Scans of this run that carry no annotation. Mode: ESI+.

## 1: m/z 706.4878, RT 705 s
158.9649(32)
226.9522(96)
365.1384(64)
686.8065(774)
687.1417(735)
687.4739(419)
687.8114(176)
688.1455(50)
706.4886(999)

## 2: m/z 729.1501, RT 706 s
686.8052(409)
687.1386(452)
687.4767(273)
687.8105(129)
705.4814(192)
705.8195(167)
706.1541(999)
706.4892(891)
706.8234(484)
707.1567(305)

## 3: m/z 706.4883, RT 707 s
158.9644(23)
226.9534(73)
365.1388(37)
686.8073(359)
687.1417(381)
687.4759(199)
687.8097(85)
688.1459(28)
706.4887(999)

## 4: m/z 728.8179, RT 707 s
686.8074(212)
687.1415(193)
687.4765(133)
705.4845(86)
705.8145(109)
706.1544(801)
706.4875(999)
706.8238(673)
707.1561(360)
707.4955(116)

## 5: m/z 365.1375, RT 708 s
90.9768(978)
91.9829(35)
158.9649(586)
162.0528(33)
226.9511(222)
243.1001(107)
365.1390(999)

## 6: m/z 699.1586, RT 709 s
158.9652(219)
226.9522(999)
362.9287(146)
438.2905(145)
696.1374(289)
696.4695(481)
696.7174(233)
696.8073(240)
696.9623(152)
697.2145(168)

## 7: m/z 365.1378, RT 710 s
90.9770(845)
129.9861(26)
158.9378(32)
158.9648(527)
161.0205(32)
226.9529(215)
243.1010(39)
363.2183(67)
365.1367(999)

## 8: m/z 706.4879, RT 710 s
158.9651(9)
226.9529(27)
365.1380(14)
686.8069(56)
687.1396(60)
687.4759(32)
687.8081(13)
688.1429(5)
706.4876(999)

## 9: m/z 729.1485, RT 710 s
686.8077(40)
687.1400(43)
705.4797(40)
705.8155(47)
706.1532(938)
706.4874(999)
706.8220(640)
707.1562(321)
707.4926(143)
707.8243(64)

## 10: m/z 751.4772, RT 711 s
226.9542(143)
706.1532(978)
706.4893(999)
706.8222(853)
707.1572(440)
733.2391(210)
733.4921(138)
733.7407(138)
749.5090(229)
749.8446(298)

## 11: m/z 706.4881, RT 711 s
158.9647(8)
226.9526(20)
365.1364(12)
686.8055(27)
687.1420(29)
687.4758(16)
687.8035(7)
706.4881(999)

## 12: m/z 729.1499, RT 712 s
706.1522(963)
706.4880(999)
706.8214(670)
707.1564(347)
707.4897(142)
707.8252(45)

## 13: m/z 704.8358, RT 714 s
158.9645(210)
226.9527(999)
362.9279(138)
365.1369(221)
409.2704(99)
467.3084(102)
496.3333(91)
686.8045(209)
687.1429(182)
687.4762(85)

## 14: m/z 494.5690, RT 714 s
90.9773(277)
158.9650(458)
226.9528(382)
270.3182(46)
494.5696(999)

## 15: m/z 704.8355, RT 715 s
158.9646(280)
226.9527(999)
362.9299(120)
365.1368(199)
389.2532(85)
438.2891(123)
447.2963(91)
467.3125(108)
686.8037(154)
687.1394(130)

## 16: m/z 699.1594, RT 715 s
158.9646(257)
226.9527(999)
362.9266(133)
380.2480(160)
409.2669(180)
438.2898(211)
447.2946(191)
467.3117(246)
496.3364(126)
525.3554(151)

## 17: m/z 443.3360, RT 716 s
90.9765(39)
129.9883(72)
233.0807(59)
337.1038(46)
389.1752(51)
441.3116(101)
443.3377(999)

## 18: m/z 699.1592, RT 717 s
158.9646(217)
226.9531(999)
389.2538(158)
409.2679(270)
438.2899(301)
447.2953(165)
467.3129(235)
496.3322(196)
496.8374(131)
525.3577(193)

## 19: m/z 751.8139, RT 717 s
226.9520(65)
706.1534(969)
706.4892(999)
706.8228(605)
707.1562(345)
707.4877(100)
726.1658(54)
749.5101(255)
749.8430(242)
750.1763(149)

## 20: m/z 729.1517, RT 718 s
706.1543(902)
706.4893(999)
706.8239(607)
707.1581(314)
707.4940(125)
707.8270(46)
725.5020(34)
725.8358(50)

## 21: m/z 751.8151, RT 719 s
706.1539(976)
706.4894(999)
706.8239(702)
707.1584(329)
707.4921(129)
725.5027(58)
725.8324(73)
749.5096(198)
749.8427(273)
750.1786(174)

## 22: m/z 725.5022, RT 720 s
706.1549(979)
706.4888(999)
706.8239(652)
707.1589(306)
707.4905(91)
725.5013(107)

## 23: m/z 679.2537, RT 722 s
158.9642(53)
226.9511(49)
337.1059(498)
338.1105(99)
365.1371(999)
366.1407(210)

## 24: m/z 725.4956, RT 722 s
706.1536(961)
706.4883(999)
706.8223(608)
707.1554(281)
707.4915(83)
707.8255(34)
725.4981(167)

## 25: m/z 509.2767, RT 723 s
158.9646(71)
507.3168(86)
509.2782(999)

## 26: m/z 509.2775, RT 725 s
90.9780(26)
240.9162(35)
443.2347(27)
506.5622(24)
507.3197(30)
509.2759(999)

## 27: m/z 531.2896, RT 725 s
90.9768(68)
135.0028(22)
158.9619(61)
226.9565(50)
465.2540(32)
531.2907(999)

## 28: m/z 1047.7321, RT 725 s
90.9730(17)
158.9656(31)
226.9528(94)
337.1084(31)
365.1381(20)
430.9147(28)
447.9063(18)
750.7491(20)
1047.7333(999)

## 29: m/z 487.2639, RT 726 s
80.9486(43)
90.9757(90)
148.9371(32)
158.9644(96)
216.9234(61)
226.9533(50)
240.9173(56)
487.2645(999)

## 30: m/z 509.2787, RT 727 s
240.9210(26)
507.3335(41)
509.2776(999)

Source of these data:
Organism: Homo sapiens
Instrument: impact
Material: feces
Clinical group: type 1 diabetes
Extract: methanol-water (1:1)
Method: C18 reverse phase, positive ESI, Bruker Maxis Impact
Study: SEED Grants - - Fecal
